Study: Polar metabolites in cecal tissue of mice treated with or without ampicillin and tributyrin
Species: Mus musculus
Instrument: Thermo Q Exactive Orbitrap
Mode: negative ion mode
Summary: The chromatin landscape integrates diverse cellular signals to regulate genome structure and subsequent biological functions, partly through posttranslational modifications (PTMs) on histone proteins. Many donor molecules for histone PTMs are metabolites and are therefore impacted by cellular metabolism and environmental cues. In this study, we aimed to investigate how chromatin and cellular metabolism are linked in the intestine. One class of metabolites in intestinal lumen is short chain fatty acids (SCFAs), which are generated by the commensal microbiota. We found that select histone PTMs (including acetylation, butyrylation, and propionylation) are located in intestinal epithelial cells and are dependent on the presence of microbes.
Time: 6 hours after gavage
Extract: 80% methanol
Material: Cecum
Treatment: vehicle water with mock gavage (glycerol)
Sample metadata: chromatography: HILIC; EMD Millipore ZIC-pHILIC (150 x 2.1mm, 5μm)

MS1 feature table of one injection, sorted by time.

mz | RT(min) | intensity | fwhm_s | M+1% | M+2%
61.008 | 3.62 | 1.5e5 | 9 | - | -
349.002 | 3.62 | 9.4e4 | 16 | - | -
507.273 | 3.62 | 8.7e4 | 27 | 34 | -
700.501 | 3.62 | 4.5e4 | 107 | - | -
199.043 | 3.65 | 9.0e4 | 15 | - | -
792.539 | 3.65 | 1.4e5 | 111 | - | -
840.539 | 3.65 | 5.9e4 | 73 | - | -
756.555 | 3.65 | 5.2e4 | 104 | 52 | -
93.009 | 3.68 | 8.4e4 | 7 | - | -
351.018 | 3.68 | 8.4e4 | 18 | - | -
91.022 | 3.68 | 8.0e4 | 67 | - | -
821.575 | 3.68 | 3.6e5 | 113 | - | -
843.560 | 3.68 | 2.0e5 | 111 | - | -
483.273 | 3.68 | 1.5e5 | 26 | 26 | -
168.067 | 3.71 | 7.1e4 | 151 | - | -
471.348 | 3.72 | 9.1e4 | 58 | 38 | -
242.013 | 3.74 | 1.8e5 | 15 | 11 | -
61.008 | 3.74 | 1.4e5 | 9 | - | -
847.590 | 3.75 | 1.6e5 | 113 | - | -
457.333 | 3.75 | 1.2e5 | 38 | - | -
501.305 | 3.75 | 5.3e4 | 35 | - | -
114.936 | 3.77 | 4.9e4 | 20 | - | -
129.092 | 3.83 | 1.2e5 | 46 | - | -
143.071 | 3.83 | 9.1e4 | 16 | - | -
120.057 | 3.86 | 4.7e5 | 9 | - | -
82.030 | 3.86 | 4.6e5 | 40 | - | -
133.052 | 3.86 | 4.6e5 | 16 | - | -
121.052 | 3.86 | 4.2e5 | 9 | - | -
66.010 | 3.86 | 4.0e5 | 7 | - | -
118.041 | 3.86 | 3.4e5 | 24 | 6 | -
131.036 | 3.86 | 3.4e5 | 7 | - | -
93.034 | 3.86 | 2.9e5 | 5 | - | -
123.056 | 3.86 | 2.7e5 | 31 | - | -
107.025 | 3.86 | 2.6e5 | 84 | - | -
124.052 | 3.86 | 2.6e5 | 29 | - | -
122.036 | 3.86 | 2.4e5 | 11 | - | -
159.068 | 3.86 | 2.3e5 | 31 | - | -
69.009 | 3.86 | 2.2e5 | 9 | - | -
157.052 | 3.86 | 2.2e5 | 31 | - | -
150.067 | 3.86 | 2.1e5 | 13 | - | -
108.057 | 3.86 | 2.1e5 | 11 | - | -
138.067 | 3.86 | 2.0e5 | 38 | - | -
108.020 | 3.86 | 1.8e5 | 33 | - | -
100.946 | 3.86 | 1.6e5 | 11 | - | -
107.038 | 3.86 | 1.5e5 | 9 | - | -
67.030 | 3.86 | 1.3e5 | 7 | - | -
93.010 | 3.86 | 1.2e5 | 11 | - | -
172.063 | 3.86 | 1.2e5 | 7 | - | -
146.072 | 3.86 | 1.2e5 | 35 | - | -
135.068 | 3.86 | 1.1e5 | 9 | - | -
144.057 | 3.86 | 1.1e5 | 31 | - | -
177.078 | 3.86 | 9.7e4 | 7 | - | -
149.047 | 3.86 | 9.6e4 | 33 | - | -
104.026 | 3.86 | 9.6e4 | 7 | - | -
94.041 | 3.86 | 9.3e4 | 7 | - | -
161.083 | 3.86 | 8.0e4 | 7 | - | -
213.089 | 3.86 | 8.0e4 | 9 | - | -
108.040 | 3.86 | 7.7e4 | 9 | - | -
175.063 | 3.86 | 7.2e4 | 31 | - | -
84.020 | 3.86 | 7.0e4 | 18 | - | -
184.063 | 3.86 | 6.6e4 | 7 | - | -
200.094 | 3.86 | 6.6e4 | 7 | - | -
113.036 | 3.86 | 6.6e4 | 29 | - | -
162.079 | 3.86 | 6.6e4 | 31 | - | -
189.078 | 3.86 | 6.2e4 | 31 | - | -
160.063 | 3.86 | 6.1e4 | 5 | - | -
188.094 | 3.86 | 6.1e4 | 7 | - | -
150.031 | 3.86 | 5.9e4 | 16 | - | -
212.094 | 3.86 | 5.7e4 | 7 | - | -
190.073 | 3.86 | 5.3e4 | 16 | - | -
79.030 | 3.86 | 5.3e4 | 9 | - | -
137.083 | 3.86 | 5.3e4 | 25 | - | -
115.015 | 3.86 | 5.1e4 | 27 | - | -
146.055 | 3.86 | 5.1e4 | 9 | - | -
148.063 | 3.86 | 4.8e4 | 31 | - | -
269.046 | 3.86 | 4.8e4 | 38 | - | -
174.078 | 3.86 | 4.8e4 | 31 | - | -
147.031 | 3.86 | 4.7e4 | 9 | - | -
142.041 | 3.86 | 4.7e4 | 5 | - | -
123.020 | 3.86 | 4.6e4 | 33 | - | -
137.047 | 3.86 | 4.4e4 | 7 | - | -
166.062 | 3.86 | 4.3e4 | 33 | - | -
187.062 | 3.86 | 4.2e4 | 31 | - | -
61.008 | 3.89 | 9.1e4 | 7 | - | -
221.082 | 3.89 | 5.9e4 | 16 | - | -
79.957 | 3.92 | 2.2e5 | 7 | - | -
72.991 | 3.92 | 1.8e5 | 9 | - | -
173.064 | 3.92 | 6.2e4 | 13 | - | -
869.559 | 3.93 | 7.4e4 | 27 | - | -
68.996 | 3.95 | 4.1e5 | 13 | - | -
165.019 | 3.95 | 5.3e4 | 78 | - | -
166.082 | 3.95 | 5.3e4 | 58 | - | -
173.991 | 3.98 | 3.8e5 | 13 | - | -
72.991 | 3.98 | 2.7e5 | 9 | - | -
60.977 | 3.98 | 1.4e5 | 16 | - | -
369.611 | 3.98 | 4.9e4 | 13 | - | -
573.000 | 3.99 | 3.1e5 | 18 | 22 | 13
93.009 | 4.01 | 6.8e4 | 9 | - | -
56.996 | 4.01 | 4.8e4 | 65 | - | -
196.025 | 4.04 | 1.1e5 | 11 | - | -
155.071 | 4.04 | 5.5e4 | 18 | - | -
187.098 | 4.04 | 5.0e4 | 20 | - | -
529.284 | 4.05 | 6.6e4 | 33 | 37 | -
134.036 | 4.10 | 3.2e5 | 62 | 8 | -
147.068 | 4.10 | 2.9e5 | 9 | - | -
136.052 | 4.10 | 2.7e5 | 42 | - | -
171.068 | 4.10 | 2.4e5 | 11 | - | -
105.046 | 4.10 | 2.2e5 | 22 | - | -
148.052 | 4.10 | 2.1e5 | 25 | - | -
186.078 | 4.10 | 2.1e5 | 11 | - | -
150.067 | 4.10 | 2.0e5 | 11 | - | -
123.056 | 4.10 | 2.0e5 | 60 | - | -
134.072 | 4.10 | 2.0e5 | 9 | - | -
81.046 | 4.10 | 1.7e5 | 16 | - | -
172.063 | 4.10 | 1.2e5 | 11 | - | -
84.029 | 4.10 | 1.1e5 | 54 | - | -
98.036 | 4.10 | 1.0e5 | 27 | - | -
93.010 | 4.10 | 9.9e4 | 7 | - | -
177.078 | 4.10 | 9.2e4 | 15 | - | -
67.030 | 4.10 | 8.7e4 | 25 | - | -
162.079 | 4.10 | 8.2e4 | 11 | - | -
94.041 | 4.10 | 8.0e4 | 13 | - | -
135.031 | 4.10 | 8.0e4 | 25 | - | -
164.047 | 4.10 | 7.9e4 | 15 | - | -
189.078 | 4.10 | 7.8e4 | 9 | - | -
150.031 | 4.10 | 6.9e4 | 24 | - | -
148.063 | 4.10 | 6.7e4 | 22 | - | -
146.036 | 4.10 | 6.2e4 | 11 | - | -
100.041 | 4.10 | 5.9e4 | 27 | - | -
191.057 | 4.10 | 5.8e4 | 16 | - | -
160.063 | 4.10 | 5.8e4 | 11 | - | -
183.067 | 4.10 | 5.6e4 | 15 | - | -
110.044 | 4.10 | 5.5e4 | 47 | - | -
140.047 | 4.10 | 5.5e4 | 60 | - | -
188.094 | 4.10 | 5.4e4 | 11 | - | -
146.055 | 4.10 | 5.3e4 | 9 | - | -
190.073 | 4.10 | 4.9e4 | 15 | - | -
85.004 | 4.10 | 4.8e4 | 24 | - | -
158.047 | 4.10 | 4.6e4 | 11 | - | -
133.060 | 4.10 | 4.6e4 | 20 | - | -
200.094 | 4.10 | 4.6e4 | 20 | - | -
158.072 | 4.10 | 4.5e4 | 11 | - | -
191.094 | 4.10 | 4.5e4 | 11 | - | -
135.056 | 4.10 | 4.5e4 | 13 | - | -
218.997 | 4.13 | 2.8e5 | 13 | 8 | 7
72.991 | 4.13 | 1.4e5 | 7 | - | -
161.083 | 4.13 | 9.7e4 | 11 | - | -
120.020 | 4.13 | 7.1e4 | 11 | - | -
123.020 | 4.13 | 6.4e4 | 44 | - | -
174.078 | 4.13 | 5.9e4 | 9 | - | -
188.002 | 4.13 | 5.1e4 | 9 | - | -
152.047 | 4.13 | 5.0e4 | 29 | - | -
470.299 | 4.14 | 1.3e5 | 64 | - | -
871.534 | 4.14 | 1.3e5 | 35 | 55 | 28
499.307 | 4.14 | 7.8e4 | 62 | - | -
175.097 | 4.16 | 1.2e5 | 11 | - | -
270.117 | 4.16 | 8.4e4 | 20 | - | -
166.062 | 4.16 | 5.2e4 | 16 | - | -
95.986 | 4.20 | 4.8e4 | 100 | - | -
848.542 | 4.20 | 5.0e4 | 38 | - | -
293.176 | 4.23 | 9.8e4 | 94 | - | -
463.155 | 4.23 | 6.3e4 | 22 | - | -
123.902 | 4.26 | 7.9e4 | 16 | - | -
258.085 | 4.26 | 7.8e4 | 29 | - | -
333.007 | 4.26 | 7.3e4 | 16 | - | -
72.992 | 4.26 | 7.2e4 | 7 | - | -
235.121 | 4.26 | 4.6e4 | 47 | - | -
584.054 | 4.26 | 2.0e5 | 13 | 28 | 106
588.047 | 4.26 | 6.6e4 | 13 | 29 | -
864.573 | 4.26 | 5.6e4 | 40 | - | -
93.010 | 4.29 | 8.0e4 | 11 | - | -
196.011 | 4.29 | 6.6e4 | 15 | - | -
173.118 | 4.29 | 4.3e4 | 16 | - | -
847.535 | 4.29 | 7.1e4 | 36 | - | -
545.315 | 4.29 | 6.9e4 | 36 | - | -
69.009 | 4.32 | 2.0e5 | 25 | - | -
61.008 | 4.32 | 1.2e5 | 9 | - | -
213.964 | 4.32 | 1.1e5 | 11 | - | -
248.093 | 4.32 | 5.7e4 | 16 | - | -
314.119 | 4.32 | 4.4e4 | 51 | - | -
831.504 | 4.32 | 1.7e5 | 36 | - | -
109.029 | 4.35 | 1.9e5 | 13 | - | -
72.991 | 4.35 | 1.7e5 | 36 | - | -
150.067 | 4.35 | 1.0e5 | 7 | - | -
189.986 | 4.35 | 7.4e4 | 13 | - | -
100.004 | 4.35 | 5.1e4 | 116 | - | -
138.056 | 4.35 | 5.0e4 | 13 | - | -
255.124 | 4.35 | 4.2e4 | 18 | - | -
863.560 | 4.35 | 1.3e5 | 38 | - | -
585.001 | 4.35 | 9.2e4 | 15 | 27 | 106
832.511 | 4.38 | 1.7e5 | 36 | - | -
164.891 | 4.41 | 2.3e5 | 11 | - | -
122.898 | 4.41 | 1.3e5 | 11 | - | -
222.897 | 4.41 | 8.8e4 | 11 | - | -
224.894 | 4.41 | 8.2e4 | 11 | - | -
375.290 | 4.41 | 6.6e4 | 35 | - | -
185.028 | 4.44 | 3.2e5 | 22 | 8 | -
72.992 | 4.44 | 1.1e5 | 13 | - | -
202.091 | 4.44 | 8.2e4 | 15 | - | -
421.296 | 4.44 | 4.2e4 | 36 | - | -
